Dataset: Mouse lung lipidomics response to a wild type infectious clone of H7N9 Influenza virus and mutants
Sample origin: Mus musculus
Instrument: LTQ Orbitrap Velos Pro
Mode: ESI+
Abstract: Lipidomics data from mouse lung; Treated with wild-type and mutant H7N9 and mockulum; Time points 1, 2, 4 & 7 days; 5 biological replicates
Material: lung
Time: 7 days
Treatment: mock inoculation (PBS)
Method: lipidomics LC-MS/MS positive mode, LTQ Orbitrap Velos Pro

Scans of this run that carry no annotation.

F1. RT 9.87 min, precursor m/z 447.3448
85.0725  22
141.0766  78
241.0741  13
289.1220  92
307.1979  57
311.3404  52
391.1816  97
402.2921  16
429.4478  36
431.1366  100

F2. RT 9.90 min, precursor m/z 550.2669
149.0441  18
221.0834  28
225.0412  21
239.0932  17
295.0982  7
299.0619  8
337.0245  8
375.1555  8
393.0840  65
449.1469  100

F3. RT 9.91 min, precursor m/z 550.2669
221.1336  6
369.1714  7
443.3263  4
449.2208  16
494.2853  100
505.0024  5
532.5819  9
533.3184  15

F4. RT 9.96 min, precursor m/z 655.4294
470.4700  18
545.4260  18
557.5583  9
574.4213  8
592.3400  12
599.2662  100
600.3787  13
610.2716  10
637.3504  9
638.3106  12

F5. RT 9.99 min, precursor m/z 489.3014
320.1115  14
321.1144  13
375.1700  10
376.1737  60
377.1764  100
433.2377  17

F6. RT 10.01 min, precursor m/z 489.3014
376.1797  8
377.1692  14
432.2651  30
433.2264  100
433.8287  6

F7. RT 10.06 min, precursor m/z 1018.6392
531.3387  100
532.4189  67
638.7297  18
939.0402  23
960.0035  22
982.4661  36
983.6176  21
996.7209  43
1000.8628  90
1001.7375  37

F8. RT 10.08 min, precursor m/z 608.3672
509.5576  17
510.5000  42
545.2596  26
548.4229  23
550.2794  37
552.3297  32
553.2390  23
563.4568  42
590.3060  100
591.4454  84

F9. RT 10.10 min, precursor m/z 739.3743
545.4708  42
554.4264  68
596.6213  21
641.5812  35
642.7911  18
681.4036  29
707.4845  28
721.3446  100
722.5802  70
723.5757  28

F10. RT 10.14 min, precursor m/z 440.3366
123.0225  8
145.0308  16
219.1693  22
237.2132  11
243.1485  11
363.2412  9
381.2712  13
395.0470  20
422.2945  13
423.3235  100

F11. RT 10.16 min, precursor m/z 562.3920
431.3471  19
449.1863  41
487.2977  100
488.1817  8
494.3639  11
499.4115  15
503.2164  7
517.2748  88
544.5520  28
545.4846  25

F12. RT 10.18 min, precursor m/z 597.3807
399.3791  43
489.5323  25
499.2545  29
519.1077  45
524.2731  27
534.5238  33
541.2695  29
552.4290  48
579.4427  100
580.3943  41

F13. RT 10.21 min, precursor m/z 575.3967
432.2576  18
487.3849  27
488.3903  100
490.3647  12
512.3163  20
517.1976  15
529.7205  21
530.5093  46
557.4846  36
558.5505  18

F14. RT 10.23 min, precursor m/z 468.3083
184.0015  100
423.3074  10
450.3029  81
451.3604  70

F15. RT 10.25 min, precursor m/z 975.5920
375.2637  46
376.1721  47
377.1470  26
431.2109  20
432.3324  14
433.4311  12
487.3108  42
488.3212  100
489.4273  40
957.5032  13

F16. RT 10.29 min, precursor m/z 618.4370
132.1234  37
335.1648  12
447.3683  11
545.4203  10
555.4476  13
559.1690  12
560.4464  60
573.4312  100
600.5157  46
601.5029  33

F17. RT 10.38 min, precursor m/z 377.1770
263.0461  6
264.0490  23
265.0511  33
320.1115  37
321.1139  100
377.1771  73

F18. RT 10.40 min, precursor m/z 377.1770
319.0535  13
320.0568  73
321.1000  100
359.2344  4

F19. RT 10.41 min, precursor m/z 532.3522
319.1078  5
375.1706  100
431.2330  80
487.2951  29
532.3517  5

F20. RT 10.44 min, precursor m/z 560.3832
327.0330  19
441.5207  100
479.7058  17
487.5092  100
505.6548  28
515.4323  29
516.5018  17
527.3163  19
542.4672  45
543.5244  73

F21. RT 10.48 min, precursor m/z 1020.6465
514.4408  33
626.5415  50
660.5139  41
811.1405  31
814.2300  44
835.6134  73
945.2217  43
960.5385  100
972.2711  72
976.3322  41

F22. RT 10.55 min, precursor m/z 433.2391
98.9837  100
208.9520  9
210.9486  13
320.1109  12
321.1127  15
376.1727  9
377.0894  8
377.1780  26

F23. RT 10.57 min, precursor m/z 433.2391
320.9534  17
322.9454  9
376.2468  27
377.1924  100
415.3532  6

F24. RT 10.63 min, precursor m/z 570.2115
293.1752  7
385.3412  61
449.2194  32
465.3459  8
489.5373  10
507.4591  23
514.3575  6
525.3087  24
552.3500  59
553.3513  100

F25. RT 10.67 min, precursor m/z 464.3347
145.0016  15
243.1449  30
297.1446  16
298.0859  29
387.1782  23
408.1927  100
409.1412  16
419.2629  64
446.2263  45
447.1210  89

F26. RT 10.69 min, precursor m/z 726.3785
339.1076  38
460.3877  26
541.4785  40
628.4934  49
653.2236  28
663.5219  73
664.5593  88
691.1871  33
696.2217  45
708.4519  100

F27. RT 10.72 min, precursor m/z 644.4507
459.3991  19
497.2021  9
539.4936  10
546.5105  14
581.4258  34
586.5475  14
599.4684  9
600.5957  9
626.5486  31
627.5176  100

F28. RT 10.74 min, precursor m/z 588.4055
487.5456  34
490.4201  58
507.3870  45
525.3784  98
528.2354  52
530.3288  30
532.2263  26
543.3680  45
570.2147  83
571.5101  100

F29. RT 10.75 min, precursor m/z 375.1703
263.0454  49
319.1080  100
375.1703  52

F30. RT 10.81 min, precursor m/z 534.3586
347.9212  22
376.1730  40
377.1764  44
432.2361  35
433.2383  91
474.8683  100
475.8686  17
489.3013  61
492.8788  33
534.3586  20

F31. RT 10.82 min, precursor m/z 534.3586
432.2379  9
433.2860  18
488.3903  15
489.3080  100

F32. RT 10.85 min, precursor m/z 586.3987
431.3214  8
435.3763  22
487.3575  20
505.3758  13
523.4678  18
540.8968  11
541.7489  6
542.8861  7
568.4371  19
569.4172  100

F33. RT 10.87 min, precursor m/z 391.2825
113.0828  29
148.9690  95
166.9814  19
261.0500  20
279.1025  100
373.2150  6

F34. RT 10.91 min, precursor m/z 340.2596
152.1526  10
266.2655  18
281.2461  13
284.1497  16
295.1668  53
298.1098  11
304.2112  19
322.2101  100
323.2433  38
325.0120  12

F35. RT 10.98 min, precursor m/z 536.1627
149.0440  67
167.0543  15
221.0831  11
225.0415  9
281.0496  75
299.0602  100
326.9639  9
344.9744  33
359.0266  13
415.0347  17

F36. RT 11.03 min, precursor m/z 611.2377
149.0441  19
221.0830  28
239.0941  12
282.0499  12
285.0083  29
286.0094  16
299.0610  17
300.0614  16
355.0684  62
356.0690  100

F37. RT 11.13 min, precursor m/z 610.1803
149.0442  27
221.0832  34
239.0938  18
281.0496  21
285.0082  54
299.0605  26
344.9742  9
355.0682  100
400.9830  17
481.1717  11

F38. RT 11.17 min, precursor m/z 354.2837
103.0292  100
175.0278  72
309.2132  5
336.2082  13
337.1813  44

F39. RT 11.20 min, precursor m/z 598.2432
337.0220  6
393.0846  100
449.1468  91

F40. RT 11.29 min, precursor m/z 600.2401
439.7795  8
449.1557  77
450.2912  14
451.2889  61
494.3252  27
519.4079  12
537.4415  15
555.2397  82
582.5742  12
583.5340  100

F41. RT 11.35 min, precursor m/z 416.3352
144.9591  36
219.2021  12
237.2377  29
255.1327  20
269.1933  8
339.2044  60
353.1965  12
357.2068  100
371.1841  21
398.2737  8

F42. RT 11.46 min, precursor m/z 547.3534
362.3472  11
442.3047  5
475.4235  9
487.3039  11
501.6679  5
502.3036  15
529.2851  49
530.3671  100
531.0071  5
538.4194  14

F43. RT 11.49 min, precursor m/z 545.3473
294.2703  39
359.2131  24
399.4573  25
414.3040  48
448.4649  24
454.3769  25
485.3188  100
499.4205  68
500.4312  49
527.3785  24

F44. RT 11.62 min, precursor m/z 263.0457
95.1127  5
189.2068  15
202.1940  12
203.1580  16
205.1467  10
207.1582  43
219.2239  5
220.1981  5
245.1783  100
246.1517  5

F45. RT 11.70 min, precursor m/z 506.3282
184.0727  12
306.2323  4
375.1619  15
376.1734  69
377.1764  100
432.2344  29
433.2379  89
489.3008  29

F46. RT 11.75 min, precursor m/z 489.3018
133.0854  5
319.1072  5
320.1100  16
321.1142  14
360.2072  5
375.1730  5
376.1729  59
377.1764  100
432.2391  5
433.2391  16

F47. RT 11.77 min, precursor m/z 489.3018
376.1695  7
377.1610  13
432.3116  31
433.2082  100
433.8948  5

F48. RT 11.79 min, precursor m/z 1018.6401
531.3975  100
532.3479  73
533.3820  13
706.2627  8
843.4500  11
882.3320  12
950.3036  8
962.6893  8
965.5161  8
1000.9556  10

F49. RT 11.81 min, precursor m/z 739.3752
545.4348  51
555.1163  55
641.6266  85
664.4185  34
679.4299  52
683.3693  45
694.2799  70
703.3826  76
721.4325  100
722.5011  48

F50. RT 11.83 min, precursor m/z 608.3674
423.4861  35
510.4890  48
545.4294  29
548.4246  28
550.3345  30
553.2031  30
557.9404  35
563.2893  53
590.4979  89
591.3481  100

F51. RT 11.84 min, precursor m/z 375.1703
263.0454  49
319.1080  100
375.1704  53

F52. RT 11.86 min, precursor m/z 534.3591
375.1699  18
376.1735  78
377.1763  97
431.2302  5
432.2348  42
433.2385  100
474.8685  7
488.2947  6
489.3009  39
534.3610  9

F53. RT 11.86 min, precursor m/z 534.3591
432.2702  12
433.2607  18
488.3925  35
489.3576  100

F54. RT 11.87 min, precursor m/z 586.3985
227.1936  6
431.2376  29
487.3391  100
526.3311  14
530.3248  14
545.3615  46
551.3406  6
563.3690  6
568.3179  9
569.3740  29

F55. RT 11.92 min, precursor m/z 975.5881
319.1071  10
375.1746  46
376.1751  47
377.2285  17
431.2330  29
432.2665  41
433.3125  19
487.2784  52
488.3259  100
489.3303  55

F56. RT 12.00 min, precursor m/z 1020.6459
486.3477  52
532.3129  70
533.3096  37
534.3427  55
756.6421  55
922.6161  40
961.5349  37
976.8326  100
1002.4016  71
1003.6554  53

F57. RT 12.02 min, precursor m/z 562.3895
431.3641  7
485.4485  7
487.2741  100
488.2701  8
489.3957  7
499.2853  11
506.0178  7
517.3074  35
544.4523  19
545.3931  13

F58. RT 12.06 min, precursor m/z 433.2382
98.9837  100
117.0094  14
210.9484  11
244.9949  8
320.1108  10
321.0259  9
321.1125  11
332.1322  12
377.0895  19
377.1780  17

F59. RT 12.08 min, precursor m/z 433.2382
319.0458  4
321.0232  22
322.9563  15
376.2257  26
377.2070  100
377.9936  6
387.3079  5
388.2331  26
415.3075  9
424.9467  5

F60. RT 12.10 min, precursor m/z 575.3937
390.3788  22
403.2598  11
450.4827  11
487.4315  11
488.4308  18
530.3027  100
533.4539  12
547.0917  10
557.3376  25
558.1230  11

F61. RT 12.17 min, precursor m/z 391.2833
113.0978  32
149.0121  100
167.0278  21
261.0437  22
279.1243  85
335.2432  6
373.3483  5

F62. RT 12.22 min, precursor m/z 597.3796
521.3386  42
534.4664  41
539.3501  57
541.0881  66
551.1689  35
552.3077  100
565.3993  40
567.2725  63
579.3973  72
580.4235  46

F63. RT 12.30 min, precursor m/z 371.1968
128.9577  6
158.9588  46
164.9575  9
211.0024  8
215.0269  100
259.1422  18
315.0952  7
329.0076  22
353.1609  10
355.0866  9

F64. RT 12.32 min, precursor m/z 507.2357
122.0488  13
311.3258  15
383.3454  10
421.3771  28
445.2409  25
453.4329  12
463.2102  100
489.3880  28
490.3600  84
491.2542  11

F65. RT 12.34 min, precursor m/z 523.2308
183.9856  87
185.0633  17
425.3782  13
450.2174  36
459.3340  14
464.3504  16
465.2392  100
478.3636  14
504.3906  81
505.3607  58

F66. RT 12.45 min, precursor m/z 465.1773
387.1805  68
409.1417  35
433.1673  100

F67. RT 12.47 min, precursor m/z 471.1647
353.0694  24
408.0979  75
411.2862  90
412.3173  43
415.2126  58
425.4373  49
426.2970  100
452.2471  22
453.2506  81
454.3615  47

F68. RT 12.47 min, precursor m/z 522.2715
124.9991  4
184.0722  100
185.0759  29
186.0766  20

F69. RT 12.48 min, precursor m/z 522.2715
183.9994  100
184.9962  34
185.9991  14
449.2396  22
459.2691  4
477.2738  4
503.3541  77
504.3453  58
505.3210  5

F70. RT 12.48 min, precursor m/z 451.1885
117.0095  100
118.0128  31
147.0197  47
155.0094  42
165.0300  29
243.0167  85
244.0204  68
245.0213  81
419.1636  44
451.1886  25

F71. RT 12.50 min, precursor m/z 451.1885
147.0223  14
242.9844  85
243.9628  64
244.9579  100
313.2997  8
314.2511  24
315.2184  8
417.2437  5
419.1596  56
433.3925  16

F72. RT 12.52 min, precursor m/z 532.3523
319.1083  4
375.1704  100
431.2327  81
487.2950  27
532.3519  5

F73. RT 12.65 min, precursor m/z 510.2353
184.0724  7
331.1292  43
369.1813  8
377.0899  20
387.1918  70
409.1161  18
433.1520  100
465.1781  75

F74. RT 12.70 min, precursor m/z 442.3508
144.9973  46
221.1945  37
239.2054  100
245.2318  37
263.3152  25
271.1848  20
379.2119  19
383.3228  94
397.3582  97
424.3029  19

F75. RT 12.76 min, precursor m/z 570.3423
184.0474  12
185.0387  5
385.3266  5
509.2507  6
512.2767  4
552.4177  100
553.4572  17

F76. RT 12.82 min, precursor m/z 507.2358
181.1606  24
405.3661  31
406.2720  29
414.8135  52
444.3935  30
447.2615  53
449.1160  96
462.4918  33
488.4637  30
489.5049  100

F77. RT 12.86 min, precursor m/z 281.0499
104.9919  1
179.0918  1
221.1387  2
265.0184  14
266.9976  3
281.0498  100

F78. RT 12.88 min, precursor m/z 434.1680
98.9838  62
117.0096  15
147.0204  7
165.0303  28
183.0407  72
210.9491  12
212.9438  5
229.0013  100
378.0929  4
379.1030  8

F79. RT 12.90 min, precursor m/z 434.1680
229.0184  22
297.0783  6
298.0832  20
322.9084  8
372.1549  10
379.1360  22
389.9580  100
417.3803  7

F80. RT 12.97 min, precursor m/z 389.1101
167.0579  13
171.0968  12
269.1326  10
279.1909  17
326.1375  41
329.0690  14
333.2303  58
344.1357  53
371.2956  100
372.3206  48

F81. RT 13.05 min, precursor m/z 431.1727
215.1308  12
241.1584  11
243.1147  7
271.2119  31
279.1051  14
319.0193  27
320.9211  18
335.1820  85
353.2055  6
375.1580  100

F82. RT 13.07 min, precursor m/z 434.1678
98.9836  100
116.8806  18
117.0098  35
223.0626  32
244.9959  25
254.9362  19
333.1012  41
377.0869  45
378.0912  38
389.1786  17

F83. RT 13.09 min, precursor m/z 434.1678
297.0500  21
371.2153  12
377.1641  6
378.1082  7
387.4136  4
389.0231  100
416.3000  6

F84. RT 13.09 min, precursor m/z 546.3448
104.1066  49
105.1099  14
133.0854  5
184.0724  100
185.0760  33
186.0766  22
528.3325  12
546.3427  33

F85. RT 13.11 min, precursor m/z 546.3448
184.0088  16
184.9783  7
501.2417  6
527.3912  13
528.3718  100
529.4005  52

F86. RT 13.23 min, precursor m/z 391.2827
71.0758  11
113.0159  31
148.8916  88
166.9466  20
260.9774  21
279.1009  100
346.0818  4
373.2643  14

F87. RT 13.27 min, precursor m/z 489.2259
363.2633  21
377.2156  19
401.0164  26
431.4106  40
432.2337  26
433.3289  64
443.7021  36
444.3555  22
471.3057  100
472.4621  17

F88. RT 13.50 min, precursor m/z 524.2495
104.1065  7
164.0074  4
184.0722  14
185.0761  5
186.0766  6
339.2877  5
463.2196  13
481.2300  100

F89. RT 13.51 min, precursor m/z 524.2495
184.0475  4
339.2837  25
461.4304  4
463.2504  98
464.2754  5
479.2213  18
481.2450  100
505.3717  42
506.3345  69
507.4015  6

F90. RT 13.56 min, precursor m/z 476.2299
339.2958  10
340.2955  31
369.0747  17
413.2439  8
417.2903  5
431.1486  100
431.8313  6
443.1959  6
458.2890  23
459.1289  47

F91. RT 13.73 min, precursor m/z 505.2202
98.0291  21
175.0746  20
203.0161  27
264.1579  26
355.3394  30
364.2795  44
382.9441  24
432.8275  22
445.2584  100

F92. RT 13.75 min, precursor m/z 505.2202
362.3026  6
363.3389  5
364.3130  9
444.3486  6
445.3452  18
449.2517  5
460.3330  7
486.4931  11
487.3472  80
488.4381  100

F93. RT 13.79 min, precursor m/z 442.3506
145.0022  9
221.1917  11
239.1507  19
270.2338  12
271.2326  19
379.2429  24
383.2382  27
397.3006  100
424.3625  27
425.3400  12

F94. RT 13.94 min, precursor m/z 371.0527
129.0204  23
146.9921  23
195.0087  29
241.0874  26
259.1606  79
295.0450  10
311.0945  16
329.0125  100
353.2540  30
355.1723  55

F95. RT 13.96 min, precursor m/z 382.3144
103.0591  100
175.1386  51
319.2195  8
320.2247  5
322.3088  5
337.2406  56
346.2787  9
347.3635  5
364.2788  48
365.3741  15

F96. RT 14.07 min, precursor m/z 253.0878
151.1562  7
169.0714  10
177.1118  5
193.1679  11
195.0401  53
197.1803  7
207.2415  16
211.0490  90
217.1813  25
235.1874  100

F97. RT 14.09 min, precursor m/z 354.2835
103.0758  100
175.0999  68
309.2145  6
336.3704  11
337.2710  34

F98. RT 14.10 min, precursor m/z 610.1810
149.0440  40
184.0722  36
221.0829  56
239.0931  26
281.0497  32
285.0081  100
299.0600  40
344.9737  19
355.0680  84
400.9822  22

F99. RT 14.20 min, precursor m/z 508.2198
183.9826  45
366.4512  5
421.3382  21
445.3342  13
452.4344  5
463.1806  46
489.5051  10
490.3781  100
491.2640  17

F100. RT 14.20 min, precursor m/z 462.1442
147.1164  5
229.0012  4
275.0064  39
297.1225  15
351.0377  35
407.0996  100
